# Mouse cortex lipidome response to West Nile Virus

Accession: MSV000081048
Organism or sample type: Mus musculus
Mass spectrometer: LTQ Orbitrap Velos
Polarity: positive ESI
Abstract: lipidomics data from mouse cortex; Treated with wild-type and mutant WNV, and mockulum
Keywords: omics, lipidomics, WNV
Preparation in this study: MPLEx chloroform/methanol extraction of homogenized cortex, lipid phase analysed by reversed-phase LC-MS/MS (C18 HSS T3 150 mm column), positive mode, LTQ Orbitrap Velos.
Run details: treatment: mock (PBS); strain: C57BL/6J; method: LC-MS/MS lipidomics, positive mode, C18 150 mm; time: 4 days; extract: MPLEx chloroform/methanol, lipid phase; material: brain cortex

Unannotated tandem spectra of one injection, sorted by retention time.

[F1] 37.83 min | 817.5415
BEGIN PEAKS
(457.2898, 35),
(461.2644, 12),
(481.2154, 100),
(483.6895, 12),
(485.3522, 10),
(497.4322, 20),
(506.3886, 12),
(616.4489, 17),
(640.8131, 20),
(651.6068, 12),
(658.5893, 20),
(676.7118, 49),
(694.4465, 11),
(702.0189, 12),
(719.5316, 40),
(758.5593, 15),
(773.7095, 26),
(799.7543, 54)
END PEAKS

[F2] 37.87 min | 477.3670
BEGIN PEAKS
(199.0954, 9),
(206.0835, 8),
(295.0800, 9),
(298.3652, 6),
(323.1826, 6),
(365.2133, 8),
(389.2961, 11),
(393.2017, 8),
(394.4131, 9),
(395.3982, 10),
(403.3394, 15),
(408.8595, 8),
(417.1585, 13),
(418.2499, 7),
(432.1835, 6),
(448.5171, 11),
(459.3932, 100),
(460.3198, 20)
END PEAKS

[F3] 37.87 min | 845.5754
BEGIN PEAKS
(163.1114, 44),
(184.0733, 6),
(219.1737, 100),
(346.1760, 7),
(364.1860, 26),
(470.2275, 12),
(662.4816, 15)
END PEAKS

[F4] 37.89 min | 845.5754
BEGIN PEAKS
(219.1110, 8),
(470.2853, 8),
(526.3046, 15),
(576.3289, 5),
(632.3964, 32),
(688.3989, 100),
(744.4034, 10),
(786.6288, 8),
(827.5591, 5)
END PEAKS

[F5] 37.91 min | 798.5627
BEGIN PEAKS
(146.9810, 13),
(184.0730, 51),
(575.5028, 3),
(615.4951, 100),
(739.4854, 9)
END PEAKS

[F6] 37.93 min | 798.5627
BEGIN PEAKS
(184.0911, 4),
(544.3818, 6),
(615.6373, 12),
(657.6853, 4),
(739.5436, 100),
(740.4104, 3),
(780.6854, 12)
END PEAKS

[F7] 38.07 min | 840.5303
BEGIN PEAKS
(310.2463, 6),
(341.3857, 7),
(465.4103, 5),
(482.4320, 4),
(500.3044, 4),
(588.4617, 15),
(606.3808, 29),
(622.4221, 7),
(633.6654, 5),
(655.6653, 16),
(663.5627, 15),
(681.5629, 12),
(699.5325, 16),
(761.5255, 4),
(779.4722, 17),
(797.6333, 3),
(804.6195, 10),
(822.5289, 100)
END PEAKS

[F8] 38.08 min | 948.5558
BEGIN PEAKS
(119.8781, 4),
(126.8537, 4),
(246.2363, 4),
(286.9895, 15),
(296.2543, 4),
(379.1802, 4),
(411.6865, 4),
(509.2019, 16),
(510.2052, 26),
(510.4621, 5),
(511.2087, 20),
(533.1860, 5),
(660.8885, 4),
(665.2661, 4),
(860.4272, 14),
(861.4298, 100),
(862.4291, 15),
(939.4551, 4)
END PEAKS

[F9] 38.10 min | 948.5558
BEGIN PEAKS
(509.5552, 5),
(510.3305, 4),
(618.2390, 8),
(619.3157, 10),
(620.3937, 5),
(621.1383, 3),
(684.5857, 5),
(828.6296, 4),
(835.6370, 3),
(859.4379, 9),
(860.5570, 54),
(861.5625, 100),
(862.3951, 13),
(863.5449, 17),
(905.6166, 4),
(916.9469, 3),
(930.6898, 10),
(932.0735, 5)
END PEAKS

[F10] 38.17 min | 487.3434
BEGIN PEAKS
(206.0263, 3),
(207.9903, 8),
(292.2918, 4),
(348.3372, 33),
(386.2649, 8),
(404.2611, 26),
(469.3599, 69),
(470.3416, 100),
(471.3850, 11)
END PEAKS

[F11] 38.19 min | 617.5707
BEGIN PEAKS
(297.2426, 34),
(334.1783, 83),
(335.2823, 42),
(339.2538, 46),
(347.9607, 41),
(355.2570, 35),
(423.3545, 100),
(432.4674, 45),
(513.2838, 29),
(519.1650, 75),
(532.0159, 48),
(558.2704, 79),
(559.5604, 58),
(572.3123, 37),
(573.1454, 65),
(574.3919, 50),
(599.3235, 48),
(600.5231, 81)
END PEAKS

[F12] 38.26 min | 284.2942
BEGIN PEAKS
(150.1190, 3),
(185.2139, 3),
(213.2467, 4),
(248.2535, 56),
(249.2198, 16),
(265.2613, 4),
(266.2336, 100),
(267.2458, 31)
END PEAKS

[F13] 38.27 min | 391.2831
BEGIN PEAKS
(111.9516, 4),
(113.0720, 30),
(148.9499, 95),
(167.1112, 23),
(261.1685, 27),
(279.1614, 100),
(310.3730, 3),
(333.2393, 6),
(345.2753, 3),
(373.2159, 14)
END PEAKS

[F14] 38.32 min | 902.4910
BEGIN PEAKS
(207.8868, 5),
(286.8935, 4),
(695.5387, 13),
(717.5315, 100),
(735.5349, 3),
(804.6239, 7),
(815.4863, 42)
END PEAKS

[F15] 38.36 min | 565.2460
BEGIN PEAKS
(363.2374, 4),
(436.4022, 6),
(453.1816, 4),
(509.1862, 100),
(510.2003, 3),
(535.2998, 12),
(547.5474, 6)
END PEAKS

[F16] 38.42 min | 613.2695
BEGIN PEAKS
(192.1519, 18),
(233.1826, 20),
(329.2912, 100),
(341.2751, 26),
(348.4226, 21),
(445.1883, 23),
(527.5948, 55),
(571.0188, 24),
(595.3312, 44)
END PEAKS

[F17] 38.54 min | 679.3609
BEGIN PEAKS
(273.0168, 19),
(304.2057, 20),
(325.1709, 39),
(326.3890, 28),
(336.2620, 19),
(387.2448, 25),
(440.2823, 20),
(441.2844, 34),
(447.3559, 22),
(525.4987, 51),
(594.6417, 26),
(596.6048, 30),
(619.4582, 22),
(621.3287, 28),
(623.7101, 22),
(661.5449, 68),
(662.4652, 100),
(675.3818, 32)
END PEAKS

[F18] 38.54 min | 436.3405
BEGIN PEAKS
(98.9841, 100),
(148.8970, 7),
(149.0228, 40),
(154.1224, 23),
(155.1254, 9),
(171.1486, 21),
(172.1515, 7),
(210.9495, 17),
(211.9419, 6),
(212.9472, 8),
(251.0465, 12),
(301.2620, 6),
(324.2307, 51),
(431.3005, 7)
END PEAKS

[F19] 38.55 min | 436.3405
BEGIN PEAKS
(324.1753, 12),
(390.3076, 4),
(391.2771, 100),
(418.3257, 6),
(419.3555, 4)
END PEAKS

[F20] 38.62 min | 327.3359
BEGIN PEAKS
(95.0857, 6),
(98.9840, 100),
(128.9528, 6),
(131.0208, 4),
(136.9621, 3),
(142.0273, 4),
(153.0693, 16),
(164.9198, 9),
(171.0807, 4),
(174.9915, 15),
(176.2180, 4),
(199.2144, 4),
(215.0702, 6),
(229.1007, 10),
(233.0352, 33),
(234.1875, 4),
(251.0466, 16),
(266.9842, 6)
END PEAKS

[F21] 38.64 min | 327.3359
BEGIN PEAKS
(99.0355, 4),
(165.1941, 5),
(174.9342, 10),
(221.1748, 4),
(227.0504, 4),
(251.0229, 100),
(253.2230, 7),
(267.1006, 7),
(281.2497, 45),
(299.2448, 5),
(309.3223, 31),
(318.8434, 3)
END PEAKS

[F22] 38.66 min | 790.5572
BEGIN PEAKS
(173.1137, 6),
(184.1320, 7),
(397.3239, 8),
(406.4561, 7),
(433.3918, 11),
(435.5252, 33),
(456.4808, 10),
(477.3286, 7),
(526.0774, 5),
(605.5633, 93),
(649.6462, 80),
(667.6829, 7),
(688.7545, 6),
(692.8485, 9),
(705.0909, 6),
(747.6686, 31),
(772.6246, 100),
(773.5693, 13)
END PEAKS

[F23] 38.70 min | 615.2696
BEGIN PEAKS
(231.0151, 19),
(293.2512, 13),
(332.2099, 14),
(359.1028, 24),
(360.0593, 16),
(369.3563, 15),
(387.2944, 15),
(432.1988, 16),
(445.2641, 45),
(447.3643, 21),
(465.4583, 17),
(475.4407, 14),
(496.3101, 24),
(529.8772, 100),
(541.3868, 21),
(596.6708, 35),
(597.7195, 45),
(605.6623, 15)
END PEAKS

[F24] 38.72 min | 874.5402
BEGIN PEAKS
(406.0837, 7),
(532.6328, 4),
(589.4473, 3),
(592.3874, 5),
(619.5508, 3),
(688.5798, 4),
(689.5754, 72),
(733.9701, 4),
(740.6163, 5),
(776.4916, 4),
(783.6267, 4),
(787.5787, 26),
(789.7267, 14),
(813.6132, 4),
(831.5331, 4),
(844.9205, 4),
(856.5953, 100),
(865.5216, 11)
END PEAKS

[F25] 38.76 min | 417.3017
BEGIN PEAKS
(170.0836, 10),
(206.0475, 24),
(212.2342, 3),
(278.3130, 4),
(334.2366, 51),
(400.2802, 100)
END PEAKS

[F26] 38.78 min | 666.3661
BEGIN PEAKS
(215.1429, 3),
(223.0515, 4),
(271.2051, 8),
(279.1141, 9),
(335.1762, 11),
(433.1528, 5),
(453.1214, 8),
(509.1848, 40),
(565.2466, 13),
(621.3095, 100)
END PEAKS

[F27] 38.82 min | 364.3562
BEGIN PEAKS
(100.1057, 100),
(247.2551, 10),
(248.2379, 7),
(265.2501, 5),
(280.3444, 4),
(308.3262, 4),
(319.3103, 4),
(346.3062, 5),
(347.3013, 17)
END PEAKS

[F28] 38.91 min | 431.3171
BEGIN PEAKS
(170.0276, 9),
(206.0100, 21),
(208.9311, 4),
(228.1831, 3),
(292.2177, 3),
(318.8687, 15),
(320.8559, 30),
(348.2097, 51),
(414.2885, 100)
END PEAKS

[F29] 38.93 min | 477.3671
BEGIN PEAKS
(95.0860, 10),
(107.0230, 5),
(110.1517, 5),
(113.9989, 6),
(128.9532, 13),
(140.9927, 6),
(148.9236, 5),
(172.0363, 5),
(175.2101, 5),
(180.0387, 13),
(235.0803, 58),
(264.7376, 5),
(281.9627, 5),
(294.3022, 6),
(372.2099, 5),
(378.2722, 11),
(442.3073, 6),
(459.3308, 100)
END PEAKS

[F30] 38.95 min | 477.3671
BEGIN PEAKS
(234.9593, 8),
(417.3085, 4),
(432.3642, 19),
(441.3975, 3),
(458.2622, 9),
(459.3468, 100),
(460.3383, 18)
END PEAKS

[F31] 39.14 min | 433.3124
BEGIN PEAKS
(169.9998, 11),
(206.0724, 4),
(207.9685, 21),
(226.2706, 4),
(228.2746, 4),
(292.3203, 4),
(318.9638, 3),
(320.8972, 20),
(322.8906, 14),
(349.2143, 7),
(350.2154, 56),
(415.2950, 13),
(416.2666, 100),
(416.9601, 4)
END PEAKS

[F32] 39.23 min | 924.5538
BEGIN PEAKS
(124.9372, 12),
(142.9477, 10),
(509.2033, 100),
(735.4952, 5),
(837.4424, 37)
END PEAKS

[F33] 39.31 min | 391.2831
BEGIN PEAKS
(113.0645, 33),
(148.9656, 86),
(166.9819, 20),
(261.0484, 24),
(279.1125, 100),
(373.4624, 4)
END PEAKS

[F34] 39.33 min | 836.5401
BEGIN PEAKS
(341.2696, 4),
(509.2658, 5),
(651.4685, 100),
(738.6709, 9),
(749.5643, 7),
(777.4061, 3),
(818.6637, 4)
END PEAKS

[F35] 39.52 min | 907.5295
BEGIN PEAKS
(430.1254, 10),
(485.2741, 4),
(551.5417, 7),
(621.2388, 7),
(625.3071, 6),
(647.6492, 100),
(665.4062, 20),
(699.6145, 6),
(722.7021, 16),
(723.5961, 5),
(740.6143, 5),
(788.5293, 7),
(819.6206, 7),
(820.6952, 32),
(822.6943, 6),
(864.0201, 8),
(866.7869, 5),
(889.7673, 13)
END PEAKS

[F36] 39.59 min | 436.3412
BEGIN PEAKS
(98.9841, 100),
(128.9535, 5),
(146.1718, 3),
(149.0232, 16),
(154.1225, 21),
(155.1255, 8),
(171.1487, 13),
(172.1519, 10),
(207.8382, 4),
(210.9492, 8),
(212.9473, 6),
(223.1788, 4),
(251.0469, 9),
(292.1271, 4),
(324.2298, 8),
(333.9814, 4),
(408.4629, 5)
END PEAKS

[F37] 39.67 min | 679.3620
BEGIN PEAKS
(209.0231, 33),
(246.1782, 30),
(335.2445, 41),
(379.3554, 40),
(381.3623, 28),
(388.1251, 24),
(419.2655, 24),
(429.4113, 61),
(475.4606, 46),
(506.4053, 37),
(603.4229, 23),
(615.6920, 81),
(616.3439, 29),
(618.7227, 100),
(621.5047, 34),
(634.5825, 19),
(661.4172, 30),
(662.5934, 63)
END PEAKS

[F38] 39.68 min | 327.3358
BEGIN PEAKS
(98.9841, 100),
(131.8584, 4),
(133.0852, 10),
(141.9425, 4),
(164.9194, 7),
(174.9919, 34),
(233.0326, 10),
(235.0501, 6),
(251.0398, 5),
(255.1926, 4),
(299.2566, 4),
(313.3319, 4),
(325.1703, 4)
END PEAKS

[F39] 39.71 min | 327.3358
BEGIN PEAKS
(137.0762, 4),
(175.0421, 6),
(239.2309, 4),
(250.9677, 100),
(253.1700, 8),
(255.1701, 4),
(267.0575, 13),
(268.2397, 5),
(281.3372, 16),
(309.1856, 10)
END PEAKS

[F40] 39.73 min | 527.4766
BEGIN PEAKS
(233.2563, 10),
(342.3730, 12),
(376.3654, 12),
(386.3020, 18),
(419.3913, 8),
(431.4699, 9),
(441.1493, 10),
(453.4530, 21),
(463.3799, 14),
(464.4749, 28),
(465.4509, 17),
(467.1245, 18),
(469.4900, 16),
(482.5062, 64),
(485.5610, 9),
(491.4254, 18),
(509.4277, 100),
(510.4842, 72)
END PEAKS

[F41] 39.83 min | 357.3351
BEGIN PEAKS
(102.9168, 3),
(109.1005, 4),
(115.0387, 51),
(119.8463, 3),
(128.9529, 15),
(164.9571, 3),
(241.8108, 9),
(268.9952, 5),
(285.0088, 24),
(286.0093, 22),
(287.0061, 100),
(288.0074, 16),
(299.8633, 8)
END PEAKS

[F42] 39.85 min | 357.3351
BEGIN PEAKS
(115.0628, 22),
(133.0230, 36),
(181.0034, 9),
(185.1904, 9),
(227.0995, 15),
(245.2343, 81),
(268.0771, 20),
(269.0410, 46),
(285.2311, 12),
(286.2259, 10),
(287.1794, 11),
(311.2953, 30),
(315.3399, 17),
(321.2917, 25),
(330.1829, 16),
(337.2775, 14),
(339.2820, 100),
(340.2414, 33)
END PEAKS

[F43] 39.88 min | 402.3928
BEGIN PEAKS
(181.9727, 13),
(204.1860, 13),
(206.1091, 9),
(236.2644, 15),
(283.3205, 26),
(299.1146, 9),
(313.0631, 23),
(317.1294, 36),
(319.3873, 12),
(339.2403, 11),
(342.1623, 14),
(360.8421, 19),
(366.4252, 15),
(367.3928, 11),
(381.8174, 19),
(384.3384, 100),
(385.3480, 62),
(391.9463, 16)
END PEAKS

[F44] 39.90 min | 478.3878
BEGIN PEAKS
(106.8570, 18),
(123.1186, 18),
(128.9525, 26),
(144.8132, 13),
(149.0234, 36),
(149.1278, 12),
(174.1483, 100),
(214.7795, 15),
(249.7902, 13),
(365.7305, 13),
(478.3922, 74)
END PEAKS

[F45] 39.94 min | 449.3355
BEGIN PEAKS
(243.2092, 9),
(290.2336, 14),
(291.2202, 13),
(325.0870, 8),
(333.1254, 11),
(350.3404, 7),
(375.0502, 8),
(391.3864, 16),
(393.1372, 14),
(403.2343, 17),
(404.2177, 30),
(404.9970, 11),
(413.3537, 23),
(414.3625, 8),
(421.3955, 15),
(431.3949, 100),
(432.1436, 14),
(432.9068, 28)
END PEAKS

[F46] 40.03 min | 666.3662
BEGIN PEAKS
(215.1421, 3),
(223.0516, 5),
(271.2054, 9),
(279.1140, 11),
(335.1763, 9),
(433.1519, 10),
(453.1215, 10),
(509.1843, 43),
(565.2463, 11),
(621.3093, 100)
END PEAKS

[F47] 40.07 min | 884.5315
BEGIN PEAKS
(624.4803, 6),
(697.7186, 12),
(698.7123, 13),
(699.5624, 100),
(700.2778, 4),
(786.6765, 5),
(797.5419, 32),
(798.3401, 5),
(866.7200, 3)
END PEAKS

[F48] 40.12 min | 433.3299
BEGIN PEAKS
(85.0945, 19),
(99.1024, 5),
(127.0619, 22),
(141.0619, 28),
(166.9542, 5),
(208.9748, 8),
(210.9227, 12),
(275.0511, 50),
(289.1883, 28),
(293.2064, 40),
(307.1701, 28),
(318.9203, 14),
(320.8887, 100),
(321.8646, 10),
(322.9628, 95),
(350.3832, 5),
(415.3480, 15),
(416.3863, 31)
END PEAKS

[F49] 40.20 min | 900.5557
BEGIN PEAKS
(124.9371, 3),
(142.9479, 5),
(184.0717, 4),
(286.9901, 9),
(485.2024, 16),
(509.2032, 30),
(813.4406, 100)
END PEAKS

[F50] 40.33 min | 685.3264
BEGIN PEAKS
(295.1467, 6),
(341.0323, 8),
(342.1347, 14),
(355.0803, 15),
(356.0014, 12),
(429.0826, 58),
(430.0500, 100),
(446.2495, 6),
(447.3448, 6),
(565.6117, 8),
(586.6210, 7),
(597.5381, 9),
(600.0717, 10),
(621.6494, 8),
(666.7398, 7),
(667.5727, 11),
(668.5183, 9),
(676.6016, 8)
END PEAKS

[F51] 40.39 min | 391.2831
BEGIN PEAKS
(113.1394, 14),
(128.0825, 9),
(141.1330, 5),
(148.9838, 88),
(166.9439, 34),
(237.2120, 7),
(247.1741, 5),
(254.2801, 6),
(255.1831, 5),
(260.9776, 30),
(275.2206, 4),
(278.0930, 5),
(279.0471, 100),
(289.1674, 9),
(293.1895, 4),
(333.2976, 5),
(373.2539, 26),
(374.3164, 13)
END PEAKS

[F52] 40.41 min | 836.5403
BEGIN PEAKS
(341.3661, 4),
(650.9143, 8),
(651.6248, 100),
(738.5551, 10),
(749.7341, 10),
(777.5095, 4),
(806.3557, 6),
(818.5243, 10)
END PEAKS

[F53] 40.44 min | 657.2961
BEGIN PEAKS
(167.0418, 19),
(204.0991, 21),
(256.1595, 13),
(257.2617, 22),
(274.1696, 90),
(292.0921, 85),
(355.3489, 12),
(389.1294, 37),
(417.3460, 12),
(454.0193, 25),
(457.1713, 14),
(559.3708, 11),
(572.3036, 11),
(587.0094, 11),
(598.2183, 15),
(611.5460, 12),
(622.3782, 100),
(640.4406, 100)
END PEAKS

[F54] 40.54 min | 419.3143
BEGIN PEAKS
(127.1560, 60),
(149.0601, 28),
(235.0597, 7),
(261.1502, 14),
(265.1685, 7),
(275.1124, 100),
(289.2358, 11),
(293.1890, 23),
(327.2997, 8),
(331.3247, 4),
(335.1414, 4),
(343.2162, 5),
(345.2249, 5),
(359.4419, 5),
(377.3571, 5),
(400.7889, 5),
(402.3094, 29),
(410.8608, 6)
END PEAKS

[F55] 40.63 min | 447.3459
BEGIN PEAKS
(148.9558, 7),
(170.1701, 4),
(187.1541, 4),
(206.9688, 4),
(208.1019, 14),
(220.9423, 6),
(242.2776, 7),
(283.3201, 4),
(289.2124, 33),
(307.3175, 9),
(364.3105, 22),
(401.4325, 5),
(402.3370, 8),
(403.2794, 8),
(411.4422, 5),
(429.3145, 21),
(430.2704, 100),
(431.1092, 18)
END PEAKS

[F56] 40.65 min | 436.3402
BEGIN PEAKS
(98.9840, 100),
(119.1482, 4),
(128.9532, 7),
(149.0229, 29),
(154.1214, 9),
(155.1248, 7),
(155.8970, 8),
(171.1492, 15),
(172.1526, 7),
(172.1686, 16),
(182.2153, 5),
(190.0268, 5),
(210.9494, 19),
(211.1842, 4),
(251.0469, 14),
(285.7590, 5)
END PEAKS

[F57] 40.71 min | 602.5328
BEGIN PEAKS
(467.4629, 5),
(539.4769, 100),
(546.1414, 11),
(557.5013, 55),
(584.4119, 10)
END PEAKS

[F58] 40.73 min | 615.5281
BEGIN PEAKS
(358.0685, 75),
(359.1247, 32),
(360.1572, 35),
(387.2468, 27),
(409.0154, 42),
(423.0193, 39),
(474.3181, 27),
(517.7540, 35),
(555.4379, 34),
(556.3061, 26),
(570.5004, 30),
(572.3191, 42),
(573.3608, 56),
(587.7018, 30),
(597.6113, 100),
(598.6130, 41),
(599.2610, 34),
(607.0120, 62)
END PEAKS

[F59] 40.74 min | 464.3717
BEGIN PEAKS
(125.0150, 5),
(126.0182, 4),
(127.0119, 68),
(165.0275, 4),
(171.1373, 10),
(179.0620, 5),
(180.0652, 5),
(181.0586, 69),
(191.0433, 4),
(208.0599, 3),
(209.0532, 56),
(222.0848, 31),
(254.2469, 20),
(256.2626, 100),
(257.2670, 9),
(258.2690, 6),
(446.2992, 21)
END PEAKS

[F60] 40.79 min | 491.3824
BEGIN PEAKS
(123.0801, 8),
(165.0257, 8),
(255.2834, 5),
(274.7411, 7),
(279.3411, 5),
(307.1560, 8),
(341.1817, 13),
(351.3583, 12),
(406.1810, 9),
(407.0333, 9),
(427.4176, 10),
(431.4244, 21),
(435.3785, 8),
(446.4541, 100),
(447.5255, 11),
(459.4220, 12),
(473.4156, 86),
(474.4662, 29)
END PEAKS

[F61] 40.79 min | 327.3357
BEGIN PEAKS
(98.9840, 100),
(128.9526, 7),
(153.0692, 10),
(164.9204, 18),
(174.9919, 21),
(215.0700, 6),
(220.2242, 3),
(228.0929, 5),
(233.0360, 19),
(263.2404, 4),
(263.9894, 4),
(266.9858, 6),
(301.6847, 4),
(322.3188, 3)
END PEAKS

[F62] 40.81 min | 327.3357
BEGIN PEAKS
(175.0563, 6),
(183.0655, 4),
(245.1415, 7),
(250.9201, 100),
(253.0981, 4),
(267.0036, 11),
(281.2520, 30),
(294.9226, 4),
(299.2328, 3),
(309.2762, 14),
(310.1763, 4)
END PEAKS

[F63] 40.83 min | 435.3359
BEGIN PEAKS
(98.9840, 100),
(154.1220, 5),
(171.1488, 5),
(208.9523, 7),
(210.9495, 18),
(212.9469, 5)
END PEAKS

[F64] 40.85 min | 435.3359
BEGIN PEAKS
(99.0952, 3),
(142.1433, 5),
(143.1881, 4),
(210.9302, 8),
(275.2081, 7),
(277.1524, 9),
(290.3089, 3),
(291.1711, 13),
(294.2201, 5),
(295.2241, 4),
(308.2856, 4),
(320.9229, 32),
(322.9469, 100),
(323.9599, 9),
(324.9498, 28),
(351.0935, 8),
(417.4649, 14),
(418.3759, 10)
END PEAKS

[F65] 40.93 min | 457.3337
BEGIN PEAKS
(170.0631, 8),
(174.0869, 6),
(206.0791, 20),
(254.2847, 4),
(318.3404, 4),
(325.3106, 16),
(374.2724, 50),
(375.2538, 4),
(440.2900, 100),
(441.3191, 11)
END PEAKS

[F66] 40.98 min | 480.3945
BEGIN PEAKS
(434.3925, 18),
(435.3212, 100),
(462.4044, 4)
END PEAKS

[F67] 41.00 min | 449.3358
BEGIN PEAKS
(123.0007, 15),
(154.1440, 9),
(291.1701, 8),
(301.2043, 8),
(344.2801, 11),
(361.3204, 15),
(363.7286, 15),
(365.1606, 18),
(366.7408, 14),
(377.0402, 10),
(390.0421, 19),
(390.9167, 11),
(393.4721, 14),
(395.3445, 33),
(405.3352, 23),
(413.9764, 11),
(431.4412, 100),
(432.4275, 51)
END PEAKS

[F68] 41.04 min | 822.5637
BEGIN PEAKS
(184.0764, 6),
(325.0744, 9),
(368.1266, 24),
(382.1152, 12),
(386.0661, 16),
(586.2855, 100),
(588.4307, 5),
(601.4166, 4),
(604.3419, 52),
(681.6121, 3),
(765.4866, 6),
(766.4552, 40),
(804.5116, 48)
END PEAKS

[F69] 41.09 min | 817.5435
BEGIN PEAKS
(184.9652, 8),
(429.3425, 6),
(433.2310, 7),
(505.2603, 64),
(537.2867, 10),
(539.5447, 5),
(576.4229, 10),
(585.5967, 9),
(632.5612, 9),
(676.7845, 11),
(694.5848, 7),
(698.5060, 8),
(719.6075, 7),
(755.3862, 7),
(757.7844, 10),
(798.9292, 7),
(799.6053, 44),
(817.5364, 100)
END PEAKS

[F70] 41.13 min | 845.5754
BEGIN PEAKS
(219.0651, 11),
(346.1359, 8),
(506.3304, 6),
(509.3105, 3),
(564.3948, 42),
(576.1659, 7),
(632.3603, 17),
(660.7792, 3),
(662.5950, 12),
(704.5881, 5),
(758.3378, 4),
(781.7765, 4),
(785.6144, 7),
(786.5408, 100),
(827.5690, 18),
(828.4612, 5)
END PEAKS

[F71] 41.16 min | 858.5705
BEGIN PEAKS
(110.0209, 7),
(120.9660, 17),
(184.0729, 8),
(207.9975, 100),
(487.2189, 3),
(509.2020, 3),
(651.5343, 14),
(673.5143, 30),
(771.4855, 6)
END PEAKS

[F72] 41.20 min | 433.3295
BEGIN PEAKS
(85.1089, 19),
(99.1126, 12),
(127.0842, 50),
(141.0486, 59),
(149.0834, 5),
(275.0517, 77),
(289.0647, 100),
(293.0916, 23),
(307.2046, 27),
(320.9869, 27),
(322.8822, 20),
(416.2291, 12)
END PEAKS

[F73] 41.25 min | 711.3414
BEGIN PEAKS
(264.2778, 8),
(337.3587, 3),
(393.3674, 4),
(479.3677, 4),
(548.9982, 5),
(556.8171, 4),
(591.8177, 8),
(593.9705, 4),
(612.8119, 4),
(626.3480, 100),
(627.2859, 6),
(651.3887, 4),
(655.6769, 5),
(656.4624, 4),
(667.4907, 5),
(692.6782, 12),
(693.4235, 15),
(694.3773, 49)
END PEAKS

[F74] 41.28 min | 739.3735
BEGIN PEAKS
(217.1413, 24),
(364.2995, 33),
(365.2610, 21),
(375.1573, 91),
(479.5833, 21),
(597.6085, 100),
(598.5452, 32),
(614.5638, 20),
(627.3289, 30),
(628.5162, 19),
(632.9347, 28),
(641.7034, 71),
(675.6351, 23),
(679.0612, 24),
(682.7272, 66),
(710.5106, 22),
(712.5431, 26),
(720.5870, 50)
END PEAKS
